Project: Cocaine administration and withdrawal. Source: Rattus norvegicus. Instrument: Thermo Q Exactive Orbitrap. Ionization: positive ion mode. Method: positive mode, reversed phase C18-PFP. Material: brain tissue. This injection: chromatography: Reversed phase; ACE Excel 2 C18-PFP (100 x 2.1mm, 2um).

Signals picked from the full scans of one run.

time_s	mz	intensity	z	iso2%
372	378.3	2.3e4	-	-
373	141.2	9.1e4	-	-
373	610.3	6.5e4	-	-
373	253.0	3.6e4	-	-
373	266.0	3.1e4	-	-
373	311.1	2.8e4	-	-
373	270.0	2.7e4	-	-
373	320.0	2.5e4	-	-
373	234.0	5.6e4	-	-
373	283.9	4.2e4	-	-
373	237.1	3.2e4	-	-
373	284.9	2.9e4	-	-
373	620.6	2.8e4	-	-
373	230.1	2.5e4	-	-
373	236.0	2.4e4	-	-
373	709.9	2.4e4	-	-
374	101.2	9.3e4	-	-
374	104.3	6.9e4	-	-
374	288.9	6.5e4	-	-
374	297.8	3.3e4	-	-
374	88.2	3.1e4	-	-
374	388.1	2.8e4	-	-
374	278.1	2.5e4	-	-
374	384.4	2.4e4	-	-
374	314.1	6.4e4	-	-
374	423.2	4.8e4	-	-
374	297.0	3.4e4	-	-
374	95.6	2.8e4	-	-
374	424.2	2.4e4	-	-
374	298.6	2.4e4	-	-
374	346.1	2.4e4	-	-
375	260.9	3.8e4	-	-
375	291.0	3.4e4	-	-
375	250.3	2.4e4	-	-
375	532.8	2.4e4	-	-
375	105.1	5.2e4	-	-
375	279.0	4.3e4	-	-
375	276.9	3.4e4	-	-
375	286.0	3.4e4	-	-
375	320.6	3.2e4	-	-
375	926.8	3.2e4	-	-
375	317.9	3.2e4	-	-
375	306.9	3.0e4	-	-
375	231.0	2.9e4	-	-
375	292.9	2.9e4	-	-
375	315.1	2.8e4	-	-
375	589.7	2.6e4	-	-
375	334.8	2.6e4	-	-
375	528.6	2.5e4	-	-
375	446.3	2.4e4	-	-
375	524.2	3.8e4	-	-
375	326.2	3.1e4	-	-
375	929.5	2.5e4	-	-
376	303.9	5.4e4	-	-
376	390.8	2.7e4	-	-
376	308.0	2.6e4	-	-
376	521.9	2.5e4	-	-
376	214.0	2.3e4	-	-
376	116.2	9.6e4	-	-
376	212.0	8.2e4	-	-
376	193.2	4.6e4	-	-
376	216.2	4.0e4	-	-
376	302.9	2.8e4	-	-
376	264.0	2.5e4	-	-
376	325.1	2.4e4	-	-
376	337.0	2.3e4	-	-
377	220.1	5.5e4	-	-
377	123.2	3.5e4	-	-
377	219.0	3.2e4	-	-
377	273.9	3.0e4	-	-
377	252.1	2.9e4	-	-
377	259.8	2.9e4	-	-
377	294.1	2.9e4	-	-
377	239.0	2.8e4	-	-
377	84.2	2.8e4	-	-
377	361.2	2.6e4	-	-
377	280.0	3.4e4	-	-
377	246.1	3.3e4	-	-
377	300.9	3.2e4	-	-
377	225.0	3.0e4	-	-
377	276.0	2.4e4	-	-
377	294.9	8.7e4	-	-
377	224.0	5.1e4	-	-
377	218.1	3.5e4	-	-
377	221.1	3.2e4	-	-
377	311.8	2.9e4	-	-
377	250.0	2.5e4	-	-
378	295.9	5.2e4	-	-
379	98.0	4.9e4	-	-
379	293.8	3.6e4	-	-
379	240.0	2.8e4	-	-
380	211.0	5.6e4	-	-
380	189.0	2.5e4	-	-
381	308.9	3.6e4	-	-
383	309.8	2.7e4	-	-
384	209.1	8.7e4	-	-
384	95.5	6.5e4	-	-
388	210.8	8.2e4	-	-
390	211.9	4.5e4	-	-
391	96.2	9.4e4	-	-
